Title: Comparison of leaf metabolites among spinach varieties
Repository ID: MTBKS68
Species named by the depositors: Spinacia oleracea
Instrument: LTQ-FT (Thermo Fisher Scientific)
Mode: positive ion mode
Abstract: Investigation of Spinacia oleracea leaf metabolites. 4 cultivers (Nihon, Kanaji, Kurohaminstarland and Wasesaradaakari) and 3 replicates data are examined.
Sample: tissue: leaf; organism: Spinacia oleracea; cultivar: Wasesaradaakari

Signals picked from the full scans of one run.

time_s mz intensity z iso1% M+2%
2643 390.278 3.9e4 2 63 -
2643 955.596 2.0e4 - - -
2643 1279.208 1.5e4 - - -
2643 878.044 1.4e4 2 100 -
2645 389.271 2.0e4 2 63 -
2645 260.187 9.1e3 - - -
2645 389.765 8.1e3 - - -
2646 390.285 1.3e4 2 55 -
2646 1386.815 1.0e4 - - -
2646 742.512 7.1e3 - - -
2648 376.042 2.8e4 - - -
2650 489.274 8.3e3 - - -
2650 260.189 5.7e3 - - -
2651 379.039 3.6e4 - - -
2651 142.097 1.5e4 - - -
2651 768.554 8.5e3 - - -
2653 236.184 3.6e4 - - -
2655 338.342 7.5e3 - - -
2655 622.274 7.0e3 - - -
2658 612.208 7.0e3 - - -
2658 937.633 4.5e3 - - -
2659 249.206 1.1e4 - - -
2659 614.471 6.9e3 - - -
2661 142.097 1.3e4 - - -
2661 843.454 9.6e3 - - -
2661 143.118 6.7e3 - - -
2661 540.935 6.1e3 - - -
2661 235.165 3.6e3 - - -
2663 954.593 2.2e4 - - -
2663 235.182 1.8e4 - - -
2663 756.525 8.5e3 - - -
2663 260.183 7.5e3 - - -
2664 304.641 7.8e3 - - -
2666 266.232 2.9e4 - - -
2666 188.019 1.1e4 - - -
2668 380.025 6.3e3 - - -
2669 142.097 1.2e4 - - -
2669 775.553 9.7e3 - - -
2669 347.076 8.6e3 - - -
2669 477.310 8.3e3 - - -
2669 389.773 7.7e3 - - -
2669 280.248 7.1e3 - - -
2669 260.188 6.0e3 - - -
2669 610.211 5.2e3 - - -
2669 390.262 5.0e3 - - -
2672 376.042 1.9e4 - - -
2672 1279.708 9.6e3 - - -
2672 253.086 6.6e3 - - -
2672 541.616 6.5e3 - - -
2674 782.498 5.1e3 - - -
2674 756.583 4.8e3 - - -
2676 776.524 5.4e3 - - -
2677 236.184 3.7e4 - - -
2677 768.554 9.9e3 - - -
2679 266.232 1.9e4 - - -
2679 658.416 1.3e4 - - -
2679 470.357 1.1e4 - - -
2679 389.271 1.1e4 - - -
2679 794.534 6.4e3 - - -
2680 462.394 1.6e4 - - -
2680 937.564 5.7e3 - - -
2680 143.118 4.5e3 - - -
2682 811.381 9.0e3 - - -
2682 756.526 7.3e3 - - -
2684 644.591 7.7e3 - - -
2685 394.330 8.9e3 - - -
2685 968.632 7.9e3 - - -
2685 224.186 7.3e3 - - -
2685 1390.836 5.3e3 - - -
2687 390.286 1.0e4 - - -
2687 551.352 8.6e3 - - -
2687 655.513 6.3e3 - - -
2688 700.490 8.2e3 - - -
2688 714.482 5.7e3 - - -
2688 776.502 3.4e3 - - -
2690 376.031 2.3e4 - - -
2690 304.642 7.7e3 - - -
2690 614.496 6.7e3 - - -
2690 540.599 5.1e3 3 111 -
2690 540.638 4.2e3 - - -
2693 390.278 2.5e4 2 61 -
2693 762.492 2.4e4 1 38 -
2693 666.603 1.4e4 - - -
2693 142.097 1.1e4 - - -
2693 359.076 7.1e3 - - -
2693 260.183 5.7e3 - - -
2693 522.364 4.7e3 - - -
2695 523.359 1.1e4 - - -
2695 188.019 9.4e3 - - -
2695 853.142 8.0e3 - - -
2695 380.037 5.4e3 - - -
2697 376.042 2.2e4 1 24 16
2697 810.379 1.4e4 - - -
2698 954.592 9.2e3 - - -
2698 834.540 7.2e3 - - -
2700 522.355 4.3e4 - - -
2700 775.521 5.9e3 - - -
2702 711.495 1.2e4 - - -
2702 837.549 1.1e4 - - -
2702 670.428 8.7e3 - - -
2702 188.020 6.6e3 - - -
2702 810.434 5.6e3 - - -
2702 390.786 3.7e3 - - -
2705 730.504 5.4e3 - - -
2706 266.232 2.6e4 - - -
2706 636.423 1.3e4 - - -
2706 782.508 8.2e3 - - -
2706 327.271 6.8e3 - - -
2708 142.097 1.0e4 - - -
2708 808.586 7.4e3 - - -
2711 391.286 1.1e4 - - -
2711 390.780 8.9e3 - - -
2711 488.772 6.2e3 - - -
2713 376.042 1.9e4 - - -
2714 142.097 1.0e4 - - -
2714 235.183 4.5e3 - - -
2716 376.030 2.0e4 1 20 -
2716 617.420 1.3e4 - - -
2716 1123.612 6.1e3 - - -
2719 469.354 2.4e4 - - -
2719 955.572 3.8e3 - - -
2721 236.184 3.4e4 - - -
2721 553.261 7.5e3 - - -
2722 693.449 1.2e4 - - -
2722 618.423 5.1e3 - - -
2722 712.498 4.6e3 - - -
2722 540.599 4.2e3 - - -
2726 751.510 2.9e4 - - -
2726 551.351 9.3e3 - - -
2726 359.076 5.9e3 - - -
2726 390.780 5.9e3 - - -
2726 782.495 5.2e3 - - -
2727 379.038 3.4e4 - - -
2727 541.615 9.3e3 - - -
2727 142.097 9.2e3 - - -
2727 812.462 5.5e3 - - -
2729 377.041 4.9e4 - - -
2729 660.423 1.9e4 - - -
2729 601.435 1.3e4 - - -
2729 249.206 1.2e4 - - -
2729 859.533 1.0e4 - - -
2729 224.184 4.8e3 - - -
2730 602.439 9.8e3 - - -
2730 345.282 7.7e3 - - -
2730 622.274 6.9e3 - - -
2730 601.444 6.7e3 - - -
2732 376.042 2.0e4 - - -
2735 300.713 8.8e3 - - -
2735 142.097 7.8e3 - - -
2735 741.526 6.7e3 - - -
2735 750.480 6.2e3 - - -
2735 837.551 6.2e3 - - -
2737 603.432 2.2e4 - - -
2737 266.233 1.7e4 - - -
2737 380.024 6.1e3 - - -
2737 1139.584 5.5e3 - - -
2737 782.476 5.4e3 - - -
2738 583.415 2.9e4 - - -
2738 266.232 2.1e4 - - -
2738 650.439 1.4e4 - - -
2738 808.587 5.6e3 - - -
2740 541.281 2.3e4 - - -
2740 601.409 1.7e4 1 51 -
2740 142.097 1.0e4 - - -
2742 391.293 7.6e3 - - -
2743 394.317 8.5e3 - - -
2743 822.566 5.7e3 - - -
2743 540.957 5.3e3 - - -
2745 380.038 5.4e3 - - -
2748 189.018 7.3e3 - - -
2750 391.285 3.0e4 - - -
2750 784.591 1.2e4 - - -
2750 834.540 1.0e4 - - -
2750 540.620 4.9e3 - - -
2751 810.399 1.1e4 - - -
2751 811.380 5.9e3 - - -
2751 347.076 5.6e3 - - -
2755 551.351 8.4e3 - - -
2755 391.268 5.2e3 - - -
2756 376.031 1.9e4 - - -
2756 249.206 1.1e4 - - -
2756 433.764 6.6e3 - - -
2758 376.042 2.4e4 1 19 -
2759 808.587 7.7e3 - - -
2759 391.794 4.4e3 - - -
2759 781.588 3.9e3 - - -
2761 1495.684 1.4e4 - - -
2761 391.788 1.3e4 - - -
2763 608.267 1.2e4 - - -
2763 553.595 8.4e3 - - -
2763 743.541 6.7e3 - - -
2764 142.097 1.1e4 - - -
2764 610.268 5.8e3 - - -
2768 820.526 7.5e3 - - -
2769 394.316 8.3e3 - - -
2769 260.855 5.2e3 - - -
2771 380.036 6.9e3 - - -
2771 782.480 6.5e3 - - -
2772 729.526 2.3e4 - - -
2772 266.232 1.9e4 - - -
